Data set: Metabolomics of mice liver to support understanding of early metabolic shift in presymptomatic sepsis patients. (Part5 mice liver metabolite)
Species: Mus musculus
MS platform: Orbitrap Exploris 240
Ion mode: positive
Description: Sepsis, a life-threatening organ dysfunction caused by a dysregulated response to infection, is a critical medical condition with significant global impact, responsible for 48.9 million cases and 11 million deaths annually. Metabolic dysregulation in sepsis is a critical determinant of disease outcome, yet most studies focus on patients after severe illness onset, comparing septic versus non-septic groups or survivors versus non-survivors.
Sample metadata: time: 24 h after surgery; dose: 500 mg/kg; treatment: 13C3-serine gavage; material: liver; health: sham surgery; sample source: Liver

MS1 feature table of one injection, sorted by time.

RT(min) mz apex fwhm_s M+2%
5.76 349.240 2.4e5 3 -
5.76 552.965 2.3e5 3 -
5.76 457.240 2.0e5 4 -
5.76 421.923 1.8e5 3 -
5.77 273.174 7.1e5 3 -
5.77 459.293 4.4e5 3 -
5.77 545.341 4.4e5 3 -
5.77 162.076 3.2e5 3 -
5.77 366.220 2.8e5 5 -
5.77 359.241 2.6e5 3 -
5.77 275.124 2.6e5 3 -
5.77 283.126 2.4e5 3 -
5.78 446.272 1.5e6 3 -
5.78 595.353 1.2e6 3 -
5.78 302.160 8.9e5 3 -
5.78 360.213 7.1e5 3 -
5.78 350.153 6.8e5 3 -
5.78 401.287 6.5e5 3 -
5.78 423.224 5.9e5 3 -
5.78 473.308 4.9e5 3 -
5.78 279.134 4.9e5 5 -
5.78 430.302 4.2e5 3 -
5.78 397.238 3.5e5 3 -
5.78 292.132 3.2e5 3 -
5.78 491.764 2.2e5 3 -
5.78 393.225 1.9e5 3 -
5.78 460.949 1.7e5 3 -
5.78 358.161 1.7e5 3 -
5.78 588.952 1.6e5 3 -
5.80 202.107 1.7e6 3 -
5.80 461.211 1.7e6 3 -
5.80 243.134 1.6e6 3 -
5.80 242.150 1.3e6 3 -
5.80 90.055 1.1e6 3 -
5.80 282.142 6.6e5 5 -
5.80 415.737 6.5e5 3 -
5.80 258.074 6.0e5 3 -
5.80 184.097 5.8e5 3 -
5.80 269.159 4.3e5 5 -
5.80 259.105 3.4e5 3 -
5.80 373.227 3.2e5 4 -
5.80 352.187 3.1e5 3 -
5.80 598.308 2.6e5 3 -
5.80 424.699 2.2e5 3 -
5.80 372.722 2.2e5 3 -
5.80 221.116 1.9e5 3 -
5.80 482.764 1.7e5 3 -
5.80 448.782 1.6e5 3 -
5.81 240.079 1.3e6 3 34
5.81 382.197 3.6e5 3 -
5.81 501.754 3.0e5 5 -
5.81 333.156 2.9e5 3 -
5.81 494.297 2.7e5 3 -
5.81 522.328 2.0e5 3 -
5.81 591.300 1.8e5 3 -
5.82 136.076 6.6e5 3 -
5.82 218.079 5.7e5 3 -
5.82 331.198 4.1e5 3 -
5.82 272.202 3.8e5 3 -
5.82 137.060 3.8e5 3 -
5.82 419.734 2.8e5 3 -
5.82 437.251 2.6e5 3 -
5.82 517.275 2.4e5 3 -
5.82 104.053 2.2e5 3 -
5.82 350.174 2.1e5 3 -
5.82 429.725 1.9e5 3 -
5.82 353.179 1.6e5 3 -
5.83 265.122 1.2e6 3 -
5.83 221.170 4.0e5 3 -
5.83 288.192 3.2e5 5 -
5.83 365.234 2.3e5 3 -
5.83 340.150 2.2e5 3 -
5.83 652.855 2.2e5 3 -
5.84 458.309 1.1e6 3 -
5.84 143.118 5.8e5 3 -
5.84 297.145 4.3e5 3 -
5.84 396.209 3.3e5 3 -
5.84 468.731 2.8e5 3 -
5.84 206.139 2.7e5 5 -
5.84 211.105 2.3e5 3 -
5.84 472.301 2.2e5 3 -
5.84 362.132 1.8e5 3 -
5.84 324.156 1.7e5 3 -
5.85 425.214 1.1e6 3 -
5.85 247.129 9.5e5 3 -
5.85 120.081 8.6e5 6 -
5.85 409.748 7.7e5 3 -
5.85 477.235 5.3e5 4 -
5.85 501.315 4.7e5 3 -
5.85 523.257 4.7e5 3 -
5.85 300.155 3.7e5 3 -
5.85 245.090 3.5e5 3 -
5.85 593.809 2.6e5 3 -
5.85 471.256 1.8e5 3 -
5.86 157.133 7.2e5 3 -
5.86 405.271 5.7e5 2 -
5.86 185.128 4.0e5 3 -
5.86 423.234 3.5e5 3 -
5.86 437.286 3.4e5 3 -
5.86 104.071 3.3e5 3 -
5.86 490.935 3.3e5 3 -
5.86 395.227 3.1e5 3 -
5.86 431.214 3.0e5 3 -
5.86 320.164 2.8e5 3 -
5.86 382.245 2.5e5 3 -
5.86 406.260 2.2e5 3 -
5.86 655.425 1.9e5 3 -
5.86 296.158 1.6e5 3 -
5.87 536.840 7.7e5 3 -
5.87 274.176 4.5e5 3 -
5.87 358.229 4.0e5 3 -
5.87 422.730 3.9e5 3 -
5.87 672.314 3.0e5 3 -
5.87 550.807 2.3e5 3 -
5.87 584.674 2.0e5 3 -
5.87 575.305 1.8e5 3 -
5.88 255.132 1.6e6 3 -
5.88 312.153 1.4e6 3 -
5.88 306.145 6.0e5 3 -
5.88 567.009 4.8e5 3 -
5.88 215.139 4.5e5 3 -
5.88 401.287 4.5e5 4 -
5.88 300.217 4.1e5 3 -
5.88 513.303 3.9e5 4 -
5.88 201.123 2.9e5 3 -
5.88 502.299 2.4e5 3 -
5.88 187.144 2.4e5 3 -
5.88 389.239 2.1e5 3 -
5.88 361.185 2.0e5 3 -
5.88 585.851 2.0e5 3 -
5.88 508.255 1.9e5 4 -
5.88 460.716 1.8e5 3 -
5.90 384.772 1.3e6 3 -
5.90 418.279 8.7e5 3 -
5.90 444.223 5.7e5 2 -
5.90 364.719 5.4e5 3 -
5.90 256.850 3.9e5 3 -
5.90 626.914 3.3e5 3 -
5.90 589.260 3.2e5 3 -
5.90 556.345 2.7e5 3 -
5.90 692.373 2.1e5 3 -
5.90 359.229 2.0e5 3 -
5.91 369.175 9.2e5 3 -
5.91 281.099 9.1e5 3 -
5.91 333.192 6.1e5 3 -
5.91 331.198 5.0e5 3 -
5.91 417.246 3.8e5 3 -
5.91 482.245 3.7e5 5 -
5.91 565.334 2.7e5 2 -
5.91 516.212 2.2e5 5 -
5.91 353.180 1.9e5 4 -
5.91 414.238 1.6e5 3 -
5.92 314.716 9.9e5 3 -
5.92 347.193 9.7e5 3 -
5.92 253.128 6.1e5 3 -
5.92 373.281 4.0e5 7 -
5.92 607.854 3.6e5 2 -
5.92 269.160 3.2e5 3 -
5.92 318.202 1.9e5 3 -
5.93 308.197 1.7e6 3 -
5.93 437.251 9.6e5 3 -
5.93 242.666 5.5e5 3 -
5.93 350.171 3.5e5 3 -
5.93 462.933 2.9e5 2 -
5.93 276.180 2.6e5 3 -
5.93 85.065 2.5e5 3 -
5.93 693.896 2.4e5 3 -
5.93 509.954 2.2e5 3 -
5.93 437.201 2.2e5 5 -
5.93 258.170 1.9e5 3 -
5.93 488.283 1.6e5 3 -
5.94 344.211 1.0e6 3 -
5.94 370.214 5.4e5 3 -
5.94 279.137 3.9e5 4 -
5.94 113.060 3.9e5 106 -
5.94 159.102 3.1e5 3 -
5.94 345.145 3.1e5 3 -
5.94 548.634 2.6e5 3 -
5.94 327.181 2.6e5 3 -
5.94 605.270 2.0e5 3 -
5.94 360.213 1.9e5 3 -
5.94 510.801 1.7e5 3 -
5.95 645.876 1.5e6 3 -
5.95 253.152 1.1e6 3 -
5.95 313.122 8.1e5 3 -
5.95 430.920 5.5e5 3 -
5.95 755.412 4.2e5 2 -
5.95 393.225 3.1e5 3 -
5.95 486.304 2.9e5 3 -
5.95 389.206 2.8e5 3 -
5.95 278.117 2.1e5 3 -
5.95 446.261 1.6e5 3 -
5.96 350.217 1.5e6 3 -
5.96 524.822 1.3e6 3 -
5.96 310.174 1.1e6 3 -
5.96 199.144 1.1e6 3 -
5.96 405.733 1.1e6 3 -
5.96 361.198 8.5e5 3 -
5.96 450.209 6.7e5 3 -
5.96 540.179 6.1e5 3 -
